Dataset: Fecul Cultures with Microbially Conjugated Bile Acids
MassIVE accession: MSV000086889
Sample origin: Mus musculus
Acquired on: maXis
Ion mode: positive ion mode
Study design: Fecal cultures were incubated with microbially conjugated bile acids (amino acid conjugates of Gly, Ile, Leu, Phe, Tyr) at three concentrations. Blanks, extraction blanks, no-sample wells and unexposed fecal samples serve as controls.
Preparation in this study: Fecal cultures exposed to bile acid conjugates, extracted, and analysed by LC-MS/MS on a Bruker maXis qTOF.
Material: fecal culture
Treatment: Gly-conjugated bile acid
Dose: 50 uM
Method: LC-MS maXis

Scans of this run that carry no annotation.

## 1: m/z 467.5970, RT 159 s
152.0557 <100>
112.0501 <28>
189.0822 <15>
201.1215 <11>
309.0291 <11>
110.0677 <10>
153.0571 <9>
207.0689 <9>
283.1378 <9>
157.1012 <9>
453.8782 <8>
145.0897 <8>
141.0991 <7>
302.1409 <7>

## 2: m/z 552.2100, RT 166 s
203.1002 <100>
136.0721 <30>
147.0752 <26>
187.0676 <26>
258.1056 <20>
102.0539 <15>
204.1007 <13>
156.0770 <12>
257.1186 <10>
159.0771 <10>
171.0744 <8>
462.7329 <8>
129.0626 <8>
182.0974 <8>

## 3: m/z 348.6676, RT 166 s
110.0691 <100>
253.0893 <44>
340.1219 <37>
207.0837 <30>
322.1103 <25>
244.1268 <23>
130.0492 <15>
292.1013 <15>
136.0718 <13>
147.0735 <13>
227.1002 <12>
235.0807 <12>
178.1296 <10>
155.0884 <9>

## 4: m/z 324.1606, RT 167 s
272.1331 <100>
200.1474 <16>
273.1344 <13>
213.0837 <13>
255.1053 <8>
183.1219 <8>
271.1456 <7>
229.1532 <7>
183.1471 <6>
212.1005 <5>
112.0847 <4>
157.1061 <4>
175.1146 <3>
174.1327 <3>

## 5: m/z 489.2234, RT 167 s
203.1001 <100>
318.1270 <43>
231.0933 <33>
245.0734 <25>
262.1361 <18>
319.1261 <17>
373.1649 <16>
390.1917 <16>
229.1498 <15>
185.0893 <14>
204.1046 <12>
187.0667 <11>
140.0665 <11>
346.1194 <11>

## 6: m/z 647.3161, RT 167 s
583.3149 <100>
647.3141 <84>
584.3259 <43>
244.1371 <17>
566.2911 <16>
227.1112 <16>
272.1279 <15>
632.2866 <15>
157.1008 <12>
470.2307 <10>
567.2910 <9>
242.1126 <9>
255.1070 <9>
129.0995 <9>

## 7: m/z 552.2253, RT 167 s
203.1003 <100>
136.0746 <72>
129.0970 <20>
84.0429 <19>
120.0817 <18>
159.0713 <15>
171.0729 <14>
110.0691 <13>
102.0511 <13>
185.0930 <13>
366.1578 <12>
307.1511 <10>
240.0965 <10>
140.0702 <9>

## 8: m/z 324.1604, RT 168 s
272.1327 <100>
200.1475 <15>
273.1385 <13>
183.1453 <11>
227.1132 <9>
213.0825 <9>
255.1052 <7>
120.0784 <7>
110.0698 <6>
195.0757 <6>
244.1370 <6>
183.1226 <6>
271.1477 <6>
254.1196 <6>

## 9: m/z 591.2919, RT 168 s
332.1422 <100>
591.2889 <22>
223.1525 <18>
251.1462 <17>
333.1467 <16>
235.0901 <15>
185.0899 <13>
110.0697 <8>
431.2103 <7>
157.0962 <6>
314.1339 <6>
379.2031 <6>
361.1951 <5>
334.1475 <5>

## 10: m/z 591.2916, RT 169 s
332.1451 <100>
591.2933 <22>
185.0914 <19>
223.1538 <19>
333.1450 <17>
110.0700 <16>
235.0906 <15>
251.1471 <15>
314.1333 <6>
474.2479 <5>
157.0943 <5>
379.2093 <4>
148.0591 <4>
424.7134 <3>

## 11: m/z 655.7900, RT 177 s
229.1521 <100>
203.0829 <16>
175.0901 <14>
332.1261 <10>
414.1982 <10>
148.0605 <8>
127.0490 <6>
230.1554 <6>
485.2413 <6>
244.1265 <6>
357.1739 <6>
201.1181 <6>
127.0837 <6>
145.0567 <6>

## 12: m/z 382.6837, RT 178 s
244.1615 <100>
196.0585 <53>
195.0741 <52>
217.1304 <36>
167.0789 <35>
226.1507 <25>
129.1012 <22>
185.0901 <19>
110.0666 <18>
213.0834 <17>
245.1658 <15>
259.0714 <13>
215.1367 <10>
84.0419 <10>

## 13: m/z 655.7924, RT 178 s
229.1525 <100>
357.1743 <13>
256.0932 <11>
230.1579 <8>
175.0859 <7>
286.1424 <6>
485.2296 <5>
203.0833 <5>
414.1947 <5>
655.7868 <5>
389.1305 <4>
396.2198 <4>
274.0995 <4>
86.0946 <4>

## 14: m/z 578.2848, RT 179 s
229.1530 <100>
155.0801 <23>
242.1102 <23>
259.0724 <21>
203.0984 <20>
185.0934 <19>
230.1579 <19>
143.0781 <18>
268.1217 <18>
312.1947 <16>
376.1866 <15>
244.0912 <15>
215.1381 <14>
267.1294 <14>

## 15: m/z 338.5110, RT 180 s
110.0693 <100>
129.0997 <55>
244.1628 <33>
147.1093 <31>
84.0778 <22>
130.0854 <18>
245.1306 <17>
266.1596 <16>
217.1332 <15>
120.0801 <14>
233.1244 <14>
147.0754 <14>
244.1303 <12>
248.1494 <12>

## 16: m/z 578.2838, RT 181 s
229.1531 <100>
171.0746 <27>
240.1312 <24>
155.0767 <23>
143.0780 <21>
129.0985 <20>
267.1312 <20>
268.1317 <20>
127.0838 <20>
471.2288 <19>
509.2310 <19>
183.1093 <17>
215.1359 <17>
284.1269 <17>

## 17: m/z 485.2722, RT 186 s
217.1171 <100>
272.1331 <36>
129.1005 <27>
240.1364 <18>
218.1221 <13>
148.0581 <12>
127.0857 <12>
203.0833 <10>
244.1291 <10>
217.0797 <10>
189.0843 <9>
442.2378 <8>
245.0772 <8>
318.1655 <8>

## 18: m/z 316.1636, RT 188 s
272.1331 <100>
200.1501 <27>
213.0853 <19>
183.1219 <19>
273.1380 <17>
255.1060 <17>
227.1113 <13>
112.0863 <12>
229.1519 <10>
195.0757 <9>
141.1002 <5>
157.1055 <5>
136.0745 <4>
104.0521 <4>

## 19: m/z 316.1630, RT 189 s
272.1329 <100>
200.1496 <19>
183.1219 <18>
213.0859 <15>
273.1356 <12>
255.1074 <10>
112.0844 <8>
175.1194 <5>
124.0803 <5>
155.0816 <5>
229.1530 <5>
271.1524 <5>
136.0752 <4>
228.1188 <4>

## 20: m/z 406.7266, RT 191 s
217.1152 <100>
186.0842 <50>
203.1190 <50>
158.0928 <48>
183.1469 <40>
155.1160 <39>
211.1422 <36>
285.1581 <26>
226.1200 <20>
199.1040 <18>
189.0683 <18>
104.0526 <14>
201.1203 <13>
232.1155 <12>

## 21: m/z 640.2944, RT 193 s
472.2378 <100>
226.1193 <23>
585.2479 <18>
473.2445 <17>
497.2457 <15>
258.1392 <14>
415.1789 <13>
355.1620 <12>
318.1312 <12>
586.2414 <11>
229.1487 <11>
244.1257 <9>
496.7610 <8>
612.3077 <8>

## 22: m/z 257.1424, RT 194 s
110.0697 <100>
235.1190 <18>
138.0647 <14>
120.0779 <13>
234.1186 <11>
103.0510 <8>
162.1016 <8>
178.1338 <8>
188.1402 <8>
93.0428 <7>
102.0885 <7>
251.1467 <6>
111.0717 <6>
107.0464 <6>

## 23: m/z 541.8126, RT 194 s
244.1257 <100>
245.1311 <23>
147.0726 <15>
129.0975 <14>
136.0739 <12>
217.1132 <11>
264.1375 <11>
279.0836 <10>
115.0845 <9>
213.1562 <7>
279.1328 <7>
227.1098 <7>
530.2985 <7>
183.1550 <6>

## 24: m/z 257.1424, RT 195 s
110.0698 <100>
120.0766 <21>
235.1175 <16>
93.0424 <12>
166.0575 <10>
86.0943 <9>
178.1297 <8>
251.1510 <7>
111.0543 <7>
138.0658 <6>
103.0532 <6>
133.0867 <5>
234.1219 <5>
162.0981 <5>

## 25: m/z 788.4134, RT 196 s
788.4120 <100>
231.0975 <11>
456.2294 <11>
490.2462 <10>
128.0708 <9>
260.1295 <9>
229.1311 <9>
286.1427 <8>
772.3832 <7>
771.4074 <7>
204.0919 <7>
233.1299 <7>
785.4020 <7>
189.0807 <7>

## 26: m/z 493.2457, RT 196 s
263.1362 <100>
201.1240 <22>
229.1150 <15>
264.1393 <15>
189.0867 <14>
219.1359 <12>
136.0770 <11>
217.0817 <11>
171.0771 <10>
437.2382 <8>
120.0794 <7>
324.1501 <7>
118.0859 <6>
296.1151 <6>

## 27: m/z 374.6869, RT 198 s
244.1630 <100>
167.0784 <61>
185.0903 <56>
147.1112 <45>
217.1324 <30>
233.0942 <18>
245.1270 <17>
245.1650 <17>
129.1010 <12>
168.0812 <10>
130.0841 <10>
104.0520 <9>
120.0791 <9>
186.0919 <9>

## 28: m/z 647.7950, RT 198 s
229.1528 <100>
244.1275 <41>
440.2474 <14>
230.1555 <13>
360.1947 <5>
310.2080 <5>
409.2744 <5>
472.2342 <5>
197.1259 <4>
647.7983 <4>
169.1317 <4>
127.0473 <4>
147.0768 <4>
381.2845 <3>

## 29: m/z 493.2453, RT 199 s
263.1371 <100>
219.1311 <25>
324.1517 <24>
201.1210 <22>
264.1403 <18>
189.0843 <14>
171.0744 <12>
199.0682 <12>
296.1222 <11>
217.0796 <9>
227.1010 <8>
209.0924 <8>
296.1604 <7>
340.1813 <6>

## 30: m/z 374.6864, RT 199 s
244.1636 <100>
167.0795 <53>
185.0905 <35>
233.0932 <32>
217.1306 <29>
147.1124 <22>
120.0786 <20>
245.1302 <11>
226.1521 <9>
130.0836 <7>
129.0996 <6>
233.1635 <5>
84.0445 <5>
209.1256 <5>

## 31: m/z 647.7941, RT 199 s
229.1533 <100>
244.1268 <82>
440.2468 <32>
409.2782 <16>
230.1548 <14>
310.2126 <12>
256.0892 <9>
261.1207 <7>
472.2411 <7>
230.1143 <6>
360.1898 <6>
387.2209 <6>
217.1167 <6>
474.2428 <5>

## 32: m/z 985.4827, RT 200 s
985.4813 <100>
769.4078 <59>
653.3165 <33>
770.4119 <22>
437.2310 <22>
967.4760 <15>
635.3074 <12>
769.3495 <12>
771.3992 <11>
324.1537 <10>
767.3361 <9>
522.2274 <9>
195.1053 <7>
851.3983 <6>

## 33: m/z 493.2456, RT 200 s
263.1370 <100>
264.1412 <21>
201.1217 <16>
229.1150 <11>
324.1541 <9>
219.1321 <9>
217.0789 <8>
189.0845 <8>
171.0747 <8>
437.2359 <7>
227.1004 <7>
199.0708 <6>
279.1304 <6>
296.1246 <6>

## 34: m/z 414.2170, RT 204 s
120.0792 <100>
129.0995 <53>
267.1431 <34>
244.1301 <33>
263.1337 <30>
331.1573 <28>
217.0788 <20>
121.0833 <19>
199.0667 <14>
226.1158 <14>
166.0603 <13>
227.1205 <12>
116.0684 <12>
245.1321 <12>

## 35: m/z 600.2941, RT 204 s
244.1250 <100>
243.1300 <46>
243.1053 <34>
358.1342 <33>
244.0919 <25>
228.1322 <25>
147.0753 <24>
356.2164 <22>
86.0946 <20>
229.1557 <18>
253.1215 <17>
132.0750 <16>
226.0800 <14>
245.1322 <14>

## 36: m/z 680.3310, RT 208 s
230.1115 <100>
356.2133 <35>
455.2837 <29>
243.1303 <29>
189.1230 <25>
290.1093 <20>
244.1273 <16>
345.1375 <15>
329.1711 <15>
334.1244 <14>
102.0542 <14>
629.3356 <13>
677.3856 <12>
318.1610 <11>

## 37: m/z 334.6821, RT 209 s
201.1229 <100>
229.1549 <59>
212.1019 <38>
184.1033 <37>
125.0700 <35>
156.0996 <33>
167.0797 <28>
195.0733 <27>
141.0974 <23>
132.0988 <11>
169.1262 <10>
144.0608 <10>
183.1514 <9>
213.1148 <9>

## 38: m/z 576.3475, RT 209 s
244.1276 <100>
211.1437 <68>
201.1196 <62>
183.1478 <48>
173.1261 <33>
110.0712 <33>
223.1516 <29>
251.1482 <29>
279.1310 <26>
300.1888 <23>
184.1495 <23>
116.0678 <19>
229.1546 <16>
263.1365 <14>

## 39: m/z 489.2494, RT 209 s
229.1517 <100>
263.1369 <65>
203.1004 <39>
245.0750 <24>
231.0959 <11>
235.1408 <10>
217.0781 <10>
136.0725 <10>
140.0682 <9>
230.1542 <9>
185.0901 <7>
374.1170 <6>
110.0695 <6>
199.0686 <6>

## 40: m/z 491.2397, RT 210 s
229.1521 <100>
263.1366 <57>
203.1006 <35>
245.0745 <22>
217.0788 <13>
140.0685 <10>
235.1418 <10>
230.1565 <9>
136.0741 <9>
185.0894 <9>
231.0953 <7>
102.0533 <6>
264.1396 <6>
110.0681 <6>

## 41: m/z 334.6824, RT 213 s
201.1187 <100>
212.0989 <57>
229.1506 <54>
184.1043 <38>
156.0987 <34>
195.0728 <30>
167.0775 <29>
86.0941 <15>
309.1404 <15>
141.1005 <14>
213.1022 <11>
202.1211 <11>
239.1349 <10>
125.0681 <10>

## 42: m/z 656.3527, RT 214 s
427.2506 <100>
428.2571 <27>
292.1264 <26>
582.3279 <21>
421.1710 <20>
243.1675 <20>
136.0768 <17>
244.1279 <17>
245.1104 <15>
279.1323 <13>
325.1839 <12>
228.1333 <11>
230.1114 <10>
308.1920 <9>

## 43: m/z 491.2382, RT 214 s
263.1365 <100>
203.1005 <82>
245.0751 <39>
217.0791 <23>
140.0682 <21>
264.1389 <19>
231.0950 <19>
185.0906 <15>
110.0698 <13>
168.0634 <12>
400.1950 <12>
102.0533 <10>
227.0632 <10>
374.1152 <9>

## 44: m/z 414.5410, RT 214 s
263.1354 <100>
217.0787 <64>
181.0571 <37>
110.0682 <28>
129.0991 <21>
264.1380 <20>
199.0690 <14>
197.1250 <14>
86.0927 <14>
235.1122 <13>
382.1836 <12>
120.0778 <12>
215.1352 <12>
136.0375 <11>

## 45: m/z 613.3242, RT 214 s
217.1149 <100>
218.1190 <33>
183.1495 <11>
213.1567 <9>
199.1053 <9>
203.1026 <8>
185.1602 <8>
323.1667 <8>
186.1669 <7>
241.0780 <7>
244.1274 <7>
173.0881 <7>
488.2589 <7>
229.1518 <6>

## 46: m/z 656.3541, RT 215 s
427.2511 <100>
243.1686 <17>
428.2553 <17>
308.1949 <8>
654.3769 <8>
229.1577 <7>
421.1731 <6>
228.1316 <6>
244.1246 <6>
535.3248 <5>
583.3385 <5>
110.0716 <5>
350.1539 <4>
183.1486 <4>

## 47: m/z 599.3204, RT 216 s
185.1628 <100>
213.1585 <77>
219.1331 <33>
324.1519 <30>
173.0897 <22>
342.2025 <21>
429.2351 <20>
411.1952 <14>
263.1384 <14>
186.1690 <13>
216.0978 <13>
437.2265 <12>
551.2858 <12>
188.0992 <11>

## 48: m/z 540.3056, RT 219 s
215.1367 <100>
200.1374 <78>
228.1345 <27>
201.1428 <14>
316.1854 <12>
199.1041 <10>
181.0944 <9>
216.1363 <9>
244.1267 <9>
183.1146 <8>
217.1132 <8>
132.1012 <7>
350.1529 <7>
427.2708 <7>

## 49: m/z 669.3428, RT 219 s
229.1535 <100>
213.0866 <30>
344.1737 <22>
441.2355 <22>
230.1531 <17>
185.0927 <15>
201.1229 <14>
428.2538 <13>
214.0803 <8>
157.1025 <8>
442.2356 <7>
229.1171 <7>
129.1024 <7>
241.0807 <7>

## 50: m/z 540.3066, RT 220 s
215.1371 <100>
200.1375 <67>
228.1324 <11>
216.1392 <11>
201.1367 <10>
316.1828 <8>
86.0950 <7>
183.1118 <5>
141.1004 <5>
308.1923 <5>
199.1031 <4>
183.1471 <4>
129.1001 <4>
391.2263 <4>

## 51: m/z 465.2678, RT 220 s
136.0742 <100>
193.0946 <25>
203.1041 <14>
137.0753 <9>
223.1599 <9>
119.0471 <8>
110.0706 <8>
312.1500 <7>
231.1052 <7>
392.1618 <7>
147.0760 <6>
407.1623 <6>
171.1143 <6>
295.1720 <6>

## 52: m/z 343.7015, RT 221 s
214.1275 <100>
169.1066 <42>
229.1516 <37>
197.1029 <28>
311.1780 <22>
112.0868 <21>
186.1328 <19>
155.0797 <18>
120.0778 <17>
127.0860 <15>
157.1049 <15>
215.1352 <10>
274.1475 <10>
217.1306 <10>

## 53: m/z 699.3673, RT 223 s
415.2135 <100>
416.2198 <28>
284.1176 <22>
244.1275 <12>
299.1706 <11>
86.0962 <10>
231.1038 <10>
318.1646 <9>
285.1213 <9>
155.0800 <8>
243.1328 <8>
397.2034 <8>
203.1022 <7>
440.2504 <7>

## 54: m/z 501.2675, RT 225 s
215.1376 <100>
136.0747 <33>
272.1589 <31>
155.0792 <24>
292.1275 <23>
197.1271 <21>
169.1318 <21>
421.1712 <16>
127.0846 <14>
181.0966 <13>
216.1396 <11>
310.2129 <10>
132.1006 <8>
284.1259 <8>

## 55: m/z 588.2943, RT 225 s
263.1359 <100>
166.0821 <25>
215.1391 <20>
226.1494 <18>
136.0759 <14>
169.1332 <13>
261.1205 <11>
264.1382 <11>
213.1223 <11>
378.1985 <10>
120.0807 <10>
283.1418 <9>
229.1568 <8>
209.0897 <8>

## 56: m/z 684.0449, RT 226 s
217.1169 <100>
213.1562 <17>
318.1598 <16>
185.1640 <15>
218.1211 <15>
199.1088 <13>
263.1372 <9>
213.1279 <8>
327.2064 <7>
205.1110 <6>
300.1502 <6>
187.1034 <5>
211.1474 <5>
264.1384 <5>

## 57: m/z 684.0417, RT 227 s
217.1158 <100>
213.1597 <16>
185.1624 <13>
318.1625 <10>
327.1985 <8>
211.1395 <6>
244.1324 <6>
218.1234 <6>
328.2063 <4>
230.1188 <3>
454.2737 <3>
86.0934 <3>
676.2598 <3>
263.1375 <3>

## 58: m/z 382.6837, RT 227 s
188.0692 <100>
159.0892 <47>
146.0593 <34>
205.0970 <23>
197.0951 <19>
189.0731 <14>
181.0847 <13>
183.1446 <13>
184.1517 <12>
332.1310 <11>
130.0706 <11>
175.0999 <10>
102.0935 <10>
132.0824 <9>

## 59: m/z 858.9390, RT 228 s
647.2468 <100>
858.9388 <46>
648.2532 <41>
277.1027 <24>
746.3145 <22>
391.2301 <22>
649.2462 <21>
292.1659 <13>
341.1776 <11>
435.1777 <11>
475.2142 <10>
500.1971 <10>
857.3741 <10>
650.2624 <10>

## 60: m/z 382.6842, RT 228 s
188.0697 <100>
146.0577 <27>
130.0618 <17>
159.0880 <16>
175.0862 <10>
259.0757 <10>
332.1293 <9>
181.0976 <9>
205.0966 <9>
294.1768 <9>
183.1440 <9>
240.1273 <8>
189.0761 <7>
221.0902 <7>
